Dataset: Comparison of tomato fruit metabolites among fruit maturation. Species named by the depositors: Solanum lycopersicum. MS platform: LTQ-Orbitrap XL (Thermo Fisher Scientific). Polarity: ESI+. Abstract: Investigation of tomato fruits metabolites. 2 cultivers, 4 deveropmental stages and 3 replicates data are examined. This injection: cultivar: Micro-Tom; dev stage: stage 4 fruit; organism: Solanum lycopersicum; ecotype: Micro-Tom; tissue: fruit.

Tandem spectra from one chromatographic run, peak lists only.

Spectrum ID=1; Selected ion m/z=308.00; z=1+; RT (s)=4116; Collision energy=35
#Mass,Intensity [%]
279.71,100
298.28,67
END

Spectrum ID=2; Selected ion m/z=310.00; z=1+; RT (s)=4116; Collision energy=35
#Mass,Intensity [%]
155.94,91
221.87,23
239.81,27
281.80,50
289.10,71
289.71,89
292.02,100
END

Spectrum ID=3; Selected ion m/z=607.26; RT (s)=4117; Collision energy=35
#Mass,Intensity [%]
606.95,100
END

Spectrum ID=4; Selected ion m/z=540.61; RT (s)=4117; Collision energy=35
#Mass,Intensity [%]
326.77,2
509.44,1
522.76,5
523.84,1
534.70,100
537.45,1
540.89,2
END

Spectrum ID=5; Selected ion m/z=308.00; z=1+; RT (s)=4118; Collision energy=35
#Mass,Intensity [%]
248.17,9
266.73,25
280.83,17
289.75,100
291.07,17
END

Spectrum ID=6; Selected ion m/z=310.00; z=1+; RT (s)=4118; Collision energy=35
#Mass,Intensity [%]
251.99,10
289.05,44
291.77,100
END

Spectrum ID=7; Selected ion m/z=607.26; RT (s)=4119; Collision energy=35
#Mass,Intensity [%]
606.89,100
END

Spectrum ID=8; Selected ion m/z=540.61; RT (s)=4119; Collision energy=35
#Mass,Intensity [%]
326.71,2
491.00,1
522.70,6
523.74,1
525.05,1
534.60,100
535.73,3
536.55,1
540.92,3
END

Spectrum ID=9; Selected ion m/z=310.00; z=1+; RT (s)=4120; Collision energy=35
#Mass,Intensity [%]
293.02,100
307.79,67
END

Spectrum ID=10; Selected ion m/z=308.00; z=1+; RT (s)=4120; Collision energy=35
#Mass,Intensity [%]
189.83,65
243.73,100
271.85,37
286.82,89
290.73,33
END

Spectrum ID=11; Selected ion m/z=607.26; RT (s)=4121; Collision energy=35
#Mass,Intensity [%]
606.86,100
END

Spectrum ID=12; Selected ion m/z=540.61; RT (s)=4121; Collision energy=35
#Mass,Intensity [%]
326.88,2
490.93,1
509.34,2
522.80,6
534.62,100
536.25,2
540.85,3
END

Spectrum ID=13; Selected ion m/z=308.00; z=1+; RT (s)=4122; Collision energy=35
#Mass,Intensity [%]
205.06,12
234.91,45
264.81,48
271.99,31
279.87,29
290.11,58
290.88,100
END

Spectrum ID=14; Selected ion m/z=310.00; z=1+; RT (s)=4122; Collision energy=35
#Mass,Intensity [%]
251.94,32
288.90,100
END

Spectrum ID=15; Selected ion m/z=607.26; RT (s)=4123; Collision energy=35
#Mass,Intensity [%]
606.91,100
END

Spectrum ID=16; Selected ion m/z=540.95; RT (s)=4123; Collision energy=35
#Mass,Intensity [%]
326.81,1
491.01,1
522.82,3
523.71,2
525.24,1
534.10,3
534.73,100
537.19,1
540.91,5
END

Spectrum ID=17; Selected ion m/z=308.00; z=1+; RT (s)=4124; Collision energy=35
#Mass,Intensity [%]
265.73,100
END

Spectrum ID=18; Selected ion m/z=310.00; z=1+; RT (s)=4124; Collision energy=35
#Mass,Intensity [%]
214.11,28
237.14,59
282.87,51
291.93,100
306.78,89
END

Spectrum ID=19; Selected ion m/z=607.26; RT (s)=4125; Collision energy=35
#Mass,Intensity [%]
606.85,100
END

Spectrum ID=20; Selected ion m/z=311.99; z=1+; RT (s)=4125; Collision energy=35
#Mass,Intensity [%]
287.75,59
291.93,9
293.76,100
294.85,18
END

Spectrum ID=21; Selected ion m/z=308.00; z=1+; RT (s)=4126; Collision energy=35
#Mass,Intensity [%]
261.91,30
280.84,26
287.26,58
289.84,100
290.98,17
END

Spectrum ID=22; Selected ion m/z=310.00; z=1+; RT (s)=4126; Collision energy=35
#Mass,Intensity [%]
263.98,26
281.72,67
289.23,20
291.92,100
307.26,41
END

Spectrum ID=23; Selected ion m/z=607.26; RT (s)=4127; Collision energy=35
#Mass,Intensity [%]
606.89,100
END

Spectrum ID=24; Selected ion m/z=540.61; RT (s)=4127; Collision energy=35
#Mass,Intensity [%]
326.70,2
491.00,1
509.39,1
522.72,5
523.76,1
534.62,100
536.11,2
537.08,1
540.87,3
END

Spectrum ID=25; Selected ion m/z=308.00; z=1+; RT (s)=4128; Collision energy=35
#Mass,Intensity [%]
218.81,18
244.01,71
279.71,31
280.73,29
287.11,31
289.81,100
291.81,18
END

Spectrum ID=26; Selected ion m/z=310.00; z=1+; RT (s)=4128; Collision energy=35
#Mass,Intensity [%]
139.88,8
249.72,38
273.72,43
282.09,37
286.73,14
291.99,100
293.09,39
END

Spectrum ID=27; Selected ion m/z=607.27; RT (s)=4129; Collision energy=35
#Mass,Intensity [%]
606.87,100
END

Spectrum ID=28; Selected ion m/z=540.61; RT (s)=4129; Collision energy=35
#Mass,Intensity [%]
326.83,2
490.98,2
509.38,1
522.17,1
522.78,4
523.87,2
525.07,1
534.63,100
536.46,1
540.82,4
END

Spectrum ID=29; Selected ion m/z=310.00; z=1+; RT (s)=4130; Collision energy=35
#Mass,Intensity [%]
283.72,42
293.08,100
END

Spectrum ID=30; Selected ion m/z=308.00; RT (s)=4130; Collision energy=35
#Mass,Intensity [%]
170.99,74
282.00,86
290.79,100
END

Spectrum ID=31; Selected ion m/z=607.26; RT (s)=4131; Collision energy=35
#Mass,Intensity [%]
606.88,100
END

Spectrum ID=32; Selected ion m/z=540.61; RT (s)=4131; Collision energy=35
#Mass,Intensity [%]
326.76,2
491.02,1
509.25,1
522.81,5
523.85,1
525.12,1
534.63,100
535.96,2
537.59,1
540.90,3
END

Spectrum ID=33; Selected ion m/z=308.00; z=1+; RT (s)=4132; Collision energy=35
#Mass,Intensity [%]
286.83,43
289.98,100
290.88,66
END

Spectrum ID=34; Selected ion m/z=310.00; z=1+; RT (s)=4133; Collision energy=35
#Mass,Intensity [%]
268.71,39
281.19,4
289.92,5
291.78,100
END

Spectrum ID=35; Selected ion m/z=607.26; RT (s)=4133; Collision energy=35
#Mass,Intensity [%]
606.92,100
END

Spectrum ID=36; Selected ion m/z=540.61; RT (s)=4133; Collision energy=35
#Mass,Intensity [%]
326.79,2
490.95,2
509.20,1
522.76,5
523.74,2
534.61,100
535.64,6
540.89,3
END

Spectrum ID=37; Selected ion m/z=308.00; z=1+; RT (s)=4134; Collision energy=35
#Mass,Intensity [%]
248.85,16
266.73,27
286.96,100
287.79,35
289.72,14
END

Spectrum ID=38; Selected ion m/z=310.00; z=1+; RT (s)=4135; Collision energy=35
#Mass,Intensity [%]
267.72,72
268.76,45
289.10,33
291.74,100
292.97,29
END

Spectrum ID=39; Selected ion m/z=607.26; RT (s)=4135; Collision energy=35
#Mass,Intensity [%]
606.87,100
END

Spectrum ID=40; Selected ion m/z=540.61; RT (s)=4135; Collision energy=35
#Mass,Intensity [%]
326.92,1
522.70,4
523.81,2
525.36,1
532.69,1
534.62,100
536.28,1
537.25,1
540.85,4
END

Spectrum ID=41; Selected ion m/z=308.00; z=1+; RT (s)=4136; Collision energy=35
#Mass,Intensity [%]
263.09,15
281.77,7
289.90,100
290.86,5
299.33,39
END

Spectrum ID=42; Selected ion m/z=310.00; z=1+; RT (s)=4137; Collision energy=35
#Mass,Intensity [%]
251.81,100
267.71,90
281.19,42
288.73,42
291.89,99
END

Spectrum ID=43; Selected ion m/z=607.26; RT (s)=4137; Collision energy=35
#Mass,Intensity [%]
606.90,100
END

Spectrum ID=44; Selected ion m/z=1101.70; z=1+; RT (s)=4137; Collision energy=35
#Mass,Intensity [%]
484.79,6
485.85,10
606.87,5
607.84,3
646.91,13
647.85,21
665.01,83
665.95,100
860.00,5
875.10,3
891.91,16
892.98,25
970.96,4
1043.34,11
1044.07,67
1084.11,64
1085.20,8
1102.08,17
END

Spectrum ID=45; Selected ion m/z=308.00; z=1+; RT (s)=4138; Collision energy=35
#Mass,Intensity [%]
219.24,1
272.18,1
279.70,1
290.77,1
298.69,1
307.60,100
END

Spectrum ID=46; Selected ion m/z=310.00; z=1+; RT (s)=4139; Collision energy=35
#Mass,Intensity [%]
188.87,9
240.80,9
251.86,11
288.85,42
291.72,100
293.00,24
END

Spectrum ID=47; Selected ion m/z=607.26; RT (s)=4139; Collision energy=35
#Mass,Intensity [%]
606.84,100
END

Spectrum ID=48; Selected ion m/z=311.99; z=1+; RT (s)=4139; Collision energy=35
#Mass,Intensity [%]
201.86,1
275.73,1
281.01,1
281.73,1
284.22,1
293.75,1
311.60,100
END

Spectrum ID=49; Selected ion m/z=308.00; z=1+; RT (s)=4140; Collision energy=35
#Mass,Intensity [%]
272.13,14
289.29,52
289.95,100
290.98,70
END

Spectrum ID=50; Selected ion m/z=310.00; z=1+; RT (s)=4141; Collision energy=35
#Mass,Intensity [%]
281.75,50
291.71,100
END

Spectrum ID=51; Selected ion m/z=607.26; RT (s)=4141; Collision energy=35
#Mass,Intensity [%]
606.92,100
END

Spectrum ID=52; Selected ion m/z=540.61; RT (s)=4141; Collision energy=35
#Mass,Intensity [%]
326.82,2
491.08,1
509.23,1
522.76,4
523.78,1
534.64,100
540.96,3
END

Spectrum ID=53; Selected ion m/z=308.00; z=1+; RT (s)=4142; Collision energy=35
#Mass,Intensity [%]
266.77,70
280.12,42
280.80,100
284.87,25
END

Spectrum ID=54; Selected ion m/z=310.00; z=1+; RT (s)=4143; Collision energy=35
#Mass,Intensity [%]
252.06,94
267.71,100
281.90,95
291.87,82
END

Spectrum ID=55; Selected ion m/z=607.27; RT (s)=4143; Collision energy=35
#Mass,Intensity [%]
606.86,100
END

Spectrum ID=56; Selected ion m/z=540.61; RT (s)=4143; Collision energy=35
#Mass,Intensity [%]
326.78,2
509.29,1
522.69,6
525.36,1
534.63,100
536.57,2
540.85,3
END

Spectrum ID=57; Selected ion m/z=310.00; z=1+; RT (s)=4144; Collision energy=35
#Mass,Intensity [%]
251.84,39
267.70,66
281.78,100
282.74,32
286.71,35
END

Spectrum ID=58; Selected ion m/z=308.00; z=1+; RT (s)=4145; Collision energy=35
#Mass,Intensity [%]
232.79,22
243.73,53
271.74,28
279.83,70
287.04,62
290.02,100
END

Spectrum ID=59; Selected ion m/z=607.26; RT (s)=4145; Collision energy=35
#Mass,Intensity [%]
606.90,100
END

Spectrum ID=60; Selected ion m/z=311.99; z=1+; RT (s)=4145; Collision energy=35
#Mass,Intensity [%]
253.79,79
270.72,100
283.92,42
285.99,70
294.71,18
END
